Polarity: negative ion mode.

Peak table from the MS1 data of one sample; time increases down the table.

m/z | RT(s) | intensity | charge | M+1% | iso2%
164.896 | 741 | 1.8e1 | - | - | -
146.896 | 741 | 1.3e1 | - | - | -
246.865 | 741 | 4.1e0 | - | - | -
117.926 | 744 | 1.8e1 | - | - | -
342.853 | 744 | 5.1e0 | - | - | -
210.826 | 744 | 3.8e0 | - | - | -
114.934 | 745 | 7.1e0 | - | - | -
125.926 | 745 | 6.1e0 | - | - | -
156.893 | 747 | 1.8e1 | - | - | -
319.749 | 747 | 3.0e0 | - | - | -
112.985 | 748 | 1.1e1 | - | - | -
102.964 | 748 | 4.1e0 | - | - | -
311.169 | 749 | 1.2e1 | - | - | -
148.897 | 749 | 8.7e0 | - | - | -
161.889 | 750 | 1.6e1 | - | - | -
142.887 | 750 | 1.0e1 | - | - | -
190.890 | 750 | 9.1e0 | - | - | -
448.233 | 750 | 6.6e0 | - | - | -
475.091 | 750 | 6.1e0 | - | - | -
174.863 | 752 | 1.8e1 | - | - | -
420.192 | 752 | 1.8e1 | - | - | -
447.063 | 752 | 5.1e0 | - | - | -
144.890 | 753 | 2.1e1 | - | - | -
548.155 | 753 | 2.1e1 | - | - | -
211.133 | 753 | 1.5e1 | - | - | -
134.894 | 753 | 1.3e1 | - | - | -
251.163 | 754 | 2.2e1 | - | - | -
102.933 | 754 | 1.2e1 | - | - | -
243.857 | 754 | 5.4e0 | - | - | -
114.937 | 754 | 5.1e0 | - | - | -
449.056 | 754 | 3.0e0 | - | - | -
586.153 | 755 | 2.1e1 | - | - | -
146.896 | 755 | 1.7e1 | - | - | -
519.089 | 755 | 5.1e0 | - | - | -
669.009 | 755 | 4.1e0 | - | - | -
832.499 | 755 | 4.1e0 | - | - | -
158.890 | 756 | 1.7e1 | - | - | -
815.498 | 756 | 1.1e1 | - | - | -
699.070 | 756 | 9.1e0 | - | - | -
167.867 | 756 | 5.9e0 | - | - | -
503.178 | 756 | 5.1e0 | - | - | -
513.229 | 757 | 1.3e1 | - | - | -
528.153 | 757 | 1.1e1 | - | - | -
262.821 | 757 | 7.1e0 | - | - | -
122.969 | 758 | 2.1e1 | - | - | -
339.117 | 758 | 1.8e1 | - | - | -
161.891 | 758 | 1.8e1 | - | - | -
590.144 | 758 | 1.6e1 | - | - | -
546.156 | 758 | 1.5e1 | - | - | -
136.893 | 758 | 9.1e0 | - | - | -
118.927 | 758 | 8.1e0 | - | - | -
185.022 | 759 | 1.0e1 | - | - | -
695.088 | 760 | 2.1e1 | - | - | -
154.945 | 760 | 5.1e0 | - | - | -
621.095 | 760 | 3.0e0 | - | - | -
701.055 | 761 | 6.1e0 | - | - | -
125.926 | 762 | 1.1e1 | - | - | -
148.902 | 762 | 7.5e0 | - | - | -
101.968 | 762 | 5.1e0 | - | - | -
101.935 | 762 | 4.1e0 | - | - | -
146.898 | 763 | 1.6e1 | - | - | -
113.928 | 763 | 7.6e0 | - | - | -
145.970 | 763 | 4.1e0 | - | - | -
216.855 | 763 | 4.1e0 | - | - | -
169.880 | 764 | 7.6e0 | - | - | -
279.231 | 764 | 5.1e0 | - | - | -
161.890 | 765 | 2.0e1 | - | - | -
144.891 | 765 | 1.5e1 | - | - | -
381.224 | 765 | 5.5e0 | - | - | -
300.876 | 766 | 5.1e0 | - | - | -
158.890 | 767 | 1.7e1 | - | - | -
164.895 | 768 | 1.8e1 | - | - | -
245.813 | 768 | 7.2e0 | - | - | -
140.897 | 769 | 8.7e0 | - | - | -
145.896 | 769 | 6.1e0 | - | - | -
245.809 | 770 | 3.0e0 | - | - | -
260.808 | 771 | 7.1e0 | - | - | -
202.890 | 772 | 9.3e0 | - | - | -
142.894 | 772 | 8.1e0 | - | - | -
201.893 | 773 | 4.1e0 | - | - | -
117.927 | 776 | 2.0e1 | - | - | -
146.895 | 776 | 1.8e1 | - | - | -
102.934 | 776 | 1.2e1 | - | - | -
161.893 | 777 | 1.4e1 | - | - | -
176.848 | 777 | 9.1e0 | - | - | -
180.841 | 779 | 5.6e0 | - | - | -
164.891 | 780 | 2.1e1 | - | - | -
158.896 | 780 | 1.8e1 | - | - | -
597.303 | 781 | 7.1e0 | - | - | -
435.240 | 781 | 7.1e0 | - | - | -
707.445 | 781 | 6.1e0 | - | - | -
104.928 | 782 | 4.1e0 | - | - | -
144.888 | 783 | 1.9e1 | - | - | -
156.891 | 783 | 1.7e1 | - | - | -
831.480 | 783 | 5.1e0 | - | - | -
145.972 | 784 | 3.0e0 | - | - | -
174.860 | 785 | 1.6e1 | - | - | -
831.507 | 785 | 7.1e0 | - | - | -
152.998 | 785 | 7.1e0 | - | - | -
240.863 | 785 | 5.7e0 | - | - | -
265.147 | 785 | 5.1e0 | - | - | -
816.505 | 786 | 1.1e1 | - | - | -
123.903 | 786 | 3.0e0 | - | - | -
164.895 | 787 | 1.5e1 | - | - | -
178.842 | 787 | 1.4e1 | - | - | -
152.992 | 787 | 7.4e0 | - | - | -
486.291 | 788 | 1.6e1 | - | - | -
112.983 | 788 | 1.5e1 | - | - | -
445.233 | 789 | 1.6e1 | - | - | -
125.930 | 789 | 7.1e0 | - | - | -
381.225 | 789 | 4.1e0 | - | - | -
102.933 | 790 | 1.1e1 | - | - | -
353.193 | 790 | 4.1e0 | - | - | -
118.928 | 791 | 9.1e0 | - | - | -
597.295 | 792 | 1.0e1 | - | - | -
101.964 | 792 | 6.1e0 | - | - | -
134.892 | 794 | 1.6e1 | - | - | -
137.006 | 794 | 1.2e1 | - | - | -
312.167 | 794 | 1.0e1 | - | - | -
180.845 | 794 | 9.1e0 | - | - | -
145.900 | 796 | 1.0e1 | - | - | -
164.890 | 797 | 1.7e1 | - | - | -
143.896 | 797 | 1.1e1 | - | - | -
246.862 | 797 | 6.1e0 | - | - | -
148.903 | 797 | 4.1e0 | - | - | -
220.818 | 797 | 3.0e0 | - | - | -
122.969 | 798 | 2.3e1 | - | - | -
815.496 | 798 | 1.8e1 | - | - | -
259.818 | 798 | 5.1e0 | - | - | -
482.256 | 799 | 2.1e1 | - | - | -
825.533 | 800 | 6.8e0 | - | - | -
156.896 | 801 | 1.8e1 | - | - | -
245.813 | 801 | 7.1e0 | - | - | -
146.896 | 802 | 2.3e1 | - | - | -
112.985 | 802 | 1.8e1 | - | - | -
299.264 | 802 | 1.0e1 | - | - | -
537.169 | 802 | 6.1e0 | - | - | -
232.927 | 802 | 3.0e0 | - | - | -
178.847 | 803 | 1.5e1 | - | - | -
137.006 | 803 | 8.0e0 | - | - | -
140.901 | 806 | 1.0e1 | - | - | -
127.929 | 806 | 7.1e0 | - | - | -
164.892 | 807 | 1.6e1 | - | - | -
143.900 | 807 | 1.1e1 | - | - | -
169.872 | 808 | 6.6e0 | - | - | -
134.894 | 809 | 1.2e1 | - | - | -
925.223 | 809 | 6.1e0 | - | - | -
310.172 | 812 | 1.3e1 | - | - | -
167.879 | 812 | 9.1e0 | - | - | -
125.930 | 812 | 8.1e0 | - | - | -
102.933 | 813 | 9.1e0 | - | - | -
171.872 | 813 | 5.1e0 | - | - | -
119.917 | 813 | 4.1e0 | - | - | -
148.898 | 814 | 8.1e0 | - | - | -
422.246 | 815 | 1.5e1 | - | - | -
182.982 | 815 | 3.0e0 | - | - | -
825.531 | 817 | 1.4e1 | - | - | -
140.897 | 817 | 6.1e0 | - | - | -
114.931 | 818 | 6.3e0 | - | - | -
123.903 | 818 | 5.1e0 | - | - | -
309.168 | 820 | 2.4e1 | - | - | -
144.922 | 820 | 9.1e0 | - | - | -
523.157 | 820 | 6.1e0 | - | - | -
299.256 | 820 | 5.1e0 | - | - | -
136.890 | 822 | 9.1e0 | - | - | -
164.893 | 823 | 1.8e1 | - | - | -
122.966 | 823 | 1.6e1 | - | - | -
650.392 | 823 | 4.1e0 | - | - | -
122.969 | 824 | 2.0e1 | - | - | -
381.228 | 824 | 1.2e1 | - | - | -
707.465 | 824 | 1.0e1 | - | - | -
144.886 | 825 | 2.0e1 | - | - | -
102.932 | 825 | 1.6e1 | - | - | -
158.887 | 825 | 1.3e1 | - | - | -
174.860 | 825 | 1.2e1 | - | - | -
824.535 | 826 | 1.1e1 | - | - | -
180.837 | 826 | 7.5e0 | - | - | -
518.971 | 827 | 7.1e0 | - | - | -
832.521 | 829 | 7.1e0 | - | - | -
145.892 | 830 | 9.1e0 | - | - | -
104.931 | 830 | 7.1e0 | - | - | -
824.546 | 831 | 2.1e1 | - | - | -
143.893 | 831 | 1.1e1 | - | - | -
707.454 | 831 | 9.1e0 | - | - | -
156.892 | 832 | 1.8e1 | - | - | -
142.888 | 832 | 1.4e1 | - | - | -
816.496 | 833 | 1.5e1 | - | - | -
158.892 | 833 | 1.4e1 | - | - | -
178.842 | 833 | 1.3e1 | - | - | -
353.195 | 833 | 7.4e0 | - | - | -
909.473 | 833 | 5.1e0 | - | - | -
159.892 | 834 | 1.9e1 | - | - | -
137.009 | 834 | 1.5e1 | - | - | -
142.880 | 834 | 8.1e0 | - | - | -
168.987 | 834 | 4.1e0 | - | - | -
146.896 | 835 | 1.5e1 | - | - | -
199.849 | 836 | 8.1e0 | - | - | -
140.898 | 836 | 7.8e0 | - | - | -
144.888 | 838 | 2.2e1 | - | - | -
297.234 | 838 | 6.1e0 | - | - | -
160.890 | 839 | 2.4e1 | - | - | -
198.895 | 839 | 1.5e1 | - | - | -
127.930 | 839 | 5.1e0 | - | - | -
169.878 | 840 | 7.1e0 | - | - | -
148.896 | 841 | 7.9e0 | - | - | -
145.966 | 841 | 5.1e0 | - | - | -
122.969 | 842 | 2.0e1 | - | - | -
145.898 | 846 | 9.1e0 | - | - | -
926.217 | 846 | 6.1e0 | - | - | -
421.243 | 846 | 4.1e0 | - | - | -
117.930 | 847 | 1.3e1 | - | - | -
823.447 | 847 | 8.1e0 | - | - | -
707.439 | 849 | 1.0e1 | - | - | -
125.922 | 849 | 5.1e0 | - | - | -
254.849 | 849 | 5.1e0 | - | - | -
787.479 | 850 | 4.1e0 | - | - | -
140.894 | 851 | 9.1e0 | - | - | -
297.241 | 851 | 6.1e0 | - | - | -
825.538 | 852 | 1.2e1 | - | - | -
123.904 | 852 | 7.1e0 | - | - | -
199.850 | 852 | 6.1e0 | - | - | -
181.890 | 852 | 3.0e0 | - | - | -
137.004 | 853 | 5.1e0 | - | - | -
177.858 | 855 | 4.1e0 | - | - | -
144.922 | 856 | 9.1e0 | - | - | -
746.444 | 857 | 1.5e1 | - | - | -
118.926 | 857 | 1.3e1 | - | - | -
658.391 | 858 | 2.4e1 | - | - | -
159.892 | 858 | 2.2e1 | - | - | -
136.891 | 858 | 1.1e1 | - | - | -
718.413 | 858 | 7.1e0 | - | - | -
811.190 | 858 | 5.1e0 | - | - | -
180.850 | 860 | 1.0e1 | - | - | -
113.926 | 860 | 8.8e0 | - | - | -
825.517 | 861 | 1.3e1 | - | - | -
240.867 | 862 | 8.1e0 | - | - | -
158.892 | 863 | 1.6e1 | - | - | -
112.986 | 865 | 2.4e1 | - | - | -
145.905 | 865 | 9.1e0 | - | - | -
178.844 | 866 | 1.9e1 | - | - | -
339.113 | 866 | 1.5e1 | - | - | -
515.228 | 866 | 1.2e1 | - | - | -
167.876 | 867 | 1.0e1 | - | - | -
708.471 | 867 | 8.1e0 | - | - | -
188.886 | 868 | 5.1e0 | - | - | -
167.880 | 869 | 6.1e0 | - | - | -
353.194 | 870 | 2.3e1 | 1 | 22 | -
593.146 | 870 | 1.7e1 | - | - | -
102.934 | 870 | 8.1e0 | - | - | -
140.904 | 871 | 7.1e0 | - | - | -
551.176 | 872 | 2.2e1 | - | - | -
713.170 | 872 | 1.9e1 | - | - | -
158.897 | 872 | 1.5e1 | - | - | -
174.861 | 872 | 1.2e1 | - | - | -
164.891 | 873 | 2.4e1 | - | - | -
717.421 | 873 | 6.1e0 | - | - | -
134.896 | 874 | 1.6e1 | - | - | -
101.931 | 874 | 7.1e0 | - | - | -
146.898 | 875 | 1.9e1 | - | - | -
101.936 | 875 | 1.2e1 | - | - | -
822.503 | 875 | 9.7e0 | - | - | -
122.970 | 876 | 1.8e1 | - | - | -
169.875 | 876 | 8.1e0 | - | - | -
260.799 | 876 | 6.1e0 | - | - | -
129.932 | 876 | 5.1e0 | - | - | -
926.236 | 877 | 1.2e1 | - | - | -
662.430 | 878 | 1.4e1 | - | - | -
114.933 | 878 | 7.6e0 | - | - | -
692.050 | 878 | 7.1e0 | - | - | -
117.925 | 881 | 2.2e1 | - | - | -
695.074 | 881 | 1.4e1 | - | - | -
619.141 | 881 | 1.1e1 | - | - | -
532.189 | 881 | 1.0e1 | - | - | -
617.165 | 882 | 1.6e1 | - | - | -
552.170 | 883 | 1.9e1 | - | - | -
516.235 | 883 | 1.2e1 | - | - | -
176.852 | 883 | 8.1e0 | - | - | -
539.145 | 884 | 1.7e1 | - | - | -
101.929 | 885 | 1.2e1 | - | - | -
185.023 | 886 | 1.5e1 | - | - | -
553.168 | 886 | 1.3e1 | - | - | -
647.102 | 887 | 1.2e1 | - | - | -
136.891 | 887 | 1.1e1 | - | - | -
617.153 | 888 | 1.9e1 | - | - | -
707.464 | 888 | 1.5e1 | - | - | -
180.938 | 888 | 1.0e1 | - | - | -
917.494 | 889 | 2.0e1 | - | - | -
450.744 | 889 | 8.1e0 | - | - | -
530.185 | 890 | 2.2e1 | - | - | -
178.838 | 890 | 1.6e1 | - | - | -
174.867 | 890 | 1.4e1 | - | - | -
615.134 | 890 | 1.4e1 | - | - | -
817.494 | 890 | 1.3e1 | - | - | -
713.182 | 891 | 2.3e1 | - | - | -
185.019 | 891 | 1.5e1 | - | - | -
281.237 | 891 | 1.3e1 | - | - | -
293.172 | 891 | 1.3e1 | - | - | -
198.894 | 891 | 1.1e1 | - | - | -
693.078 | 892 | 1.7e1 | - | - | -
925.223 | 893 | 1.6e1 | - | - | -
450.506 | 894 | 1.0e1 | - | - | -
199.851 | 894 | 9.4e0 | - | - | -
617.160 | 895 | 1.8e1 | - | - | -
354.194 | 895 | 1.0e1 | - | - | -
401.133 | 895 | 9.1e0 | - | - | -
160.932 | 895 | 8.1e0 | - | - | -
171.879 | 895 | 6.1e0 | - | - | -
158.890 | 896 | 1.7e1 | - | - | -
638.125 | 898 | 9.1e0 | - | - | -
142.887 | 900 | 1.7e1 | - | - | -
262.821 | 900 | 1.6e1 | - | - | -
651.089 | 900 | 9.1e0 | - | - | -
178.844 | 902 | 1.9e1 | - | - | -
101.933 | 902 | 1.8e1 | - | - | -
134.889 | 903 | 1.5e1 | - | - | -
245.818 | 903 | 1.0e1 | - | - | -
161.891 | 904 | 2.1e1 | - | - | -
216.851 | 904 | 1.3e1 | - | - | -
715.179 | 904 | 1.1e1 | - | - | -
171.102 | 905 | 1.3e1 | - | - | -
244.855 | 905 | 7.1e0 | - | - | -
240.860 | 906 | 2.0e1 | - | - | -
549.177 | 907 | 1.9e1 | - | - | -
174.858 | 907 | 1.3e1 | - | - | -
190.886 | 908 | 1.0e1 | - | - | -
637.148 | 909 | 1.3e1 | - | - | -
125.927 | 909 | 1.1e1 | - | - | -
339.121 | 910 | 1.9e1 | - | - | -
199.845 | 910 | 1.8e1 | - | - | -
740.508 | 910 | 9.1e0 | - | - | -
114.934 | 911 | 1.7e1 | - | - | -
242.867 | 911 | 1.1e1 | - | - | -
927.228 | 911 | 1.0e1 | - | - | -
143.899 | 912 | 1.9e1 | - | - | -
260.815 | 912 | 1.5e1 | - | - | -
789.193 | 912 | 9.1e0 | - | - | -
154.944 | 912 | 9.1e0 | - | - | -
238.863 | 913 | 1.7e1 | - | - | -
800.527 | 914 | 1.8e1 | - | - | -
140.898 | 914 | 1.6e1 | - | - | -
240.865 | 915 | 2.3e1 | - | - | -
169.878 | 915 | 2.3e1 | - | - | -
239.864 | 915 | 9.1e0 | - | - | -
262.816 | 916 | 1.9e1 | - | - | -
148.899 | 917 | 1.4e1 | - | - | -
167.878 | 917 | 1.4e1 | - | - | -
142.884 | 917 | 1.3e1 | - | - | -
190.890 | 917 | 1.3e1 | - | - | -
198.898 | 917 | 1.1e1 | - | - | -
477.158 | 918 | 1.1e1 | - | - | -
892.400 | 918 | 4.1e0 | - | - | -
714.190 | 919 | 2.4e1 | - | - | -
101.931 | 919 | 1.6e1 | - | - | -
259.818 | 919 | 1.3e1 | - | - | -
708.439 | 919 | 1.0e1 | - | - | -
828.567 | 922 | 2.2e1 | - | - | -
805.204 | 923 | 1.0e1 | - | - | -
260.815 | 924 | 1.4e1 | - | - | -
102.937 | 924 | 1.1e1 | - | - | -
132.871 | 924 | 7.1e0 | - | - | -
172.954 | 924 | 5.1e0 | - | - | -
169.874 | 925 | 2.4e1 | - | - | -
899.472 | 925 | 1.4e1 | - | - | -
188.884 | 925 | 1.2e1 | - | - | -
425.094 | 925 | 1.0e1 | - | - | -
795.504 | 926 | 9.1e0 | - | - | -
200.857 | 927 | 2.3e1 | - | - | -
242.863 | 927 | 8.2e0 | - | - | -
244.863 | 927 | 5.1e0 | - | - | -
101.936 | 928 | 2.1e1 | - | - | -
830.415 | 928 | 1.1e1 | - | - | -
1002.257 | 928 | 1.0e1 | - | - | -
739.510 | 928 | 7.1e0 | - | - | -
198.894 | 928 | 6.1e0 | - | - | -
236.866 | 930 | 8.1e0 | - | - | -
927.216 | 930 | 8.1e0 | - | - | -
143.897 | 931 | 2.0e1 | - | - | -
240.866 | 931 | 1.8e1 | - | - | -
242.818 | 931 | 9.9e0 | - | - | -
154.945 | 931 | 8.1e0 | - | - | -
898.465 | 933 | 1.7e1 | - | - | -
604.307 | 934 | 1.0e1 | - | - | -
256.815 | 934 | 1.0e1 | - | - | -
818.547 | 934 | 9.1e0 | - | - | -
786.612 | 935 | 1.4e1 | - | - | -
142.886 | 935 | 1.2e1 | - | - | -
579.092 | 935 | 5.1e0 | - | - | -
805.208 | 937 | 9.6e0 | - | - | -
125.900 | 938 | 1.3e1 | - | - | -
132.923 | 938 | 8.1e0 | - | - | -
714.180 | 939 | 2.3e1 | - | - | -
448.250 | 939 | 1.9e1 | - | - | -
707.454 | 939 | 1.9e1 | - | - | -
101.931 | 939 | 1.8e1 | - | - | -
102.931 | 939 | 6.1e0 | - | - | -
114.932 | 940 | 1.9e1 | - | - | -
101.934 | 941 | 1.7e1 | - | - | -
695.430 | 941 | 1.5e1 | - | - | -
790.494 | 941 | 1.4e1 | - | - | -
136.892 | 941 | 9.1e0 | - | - | -
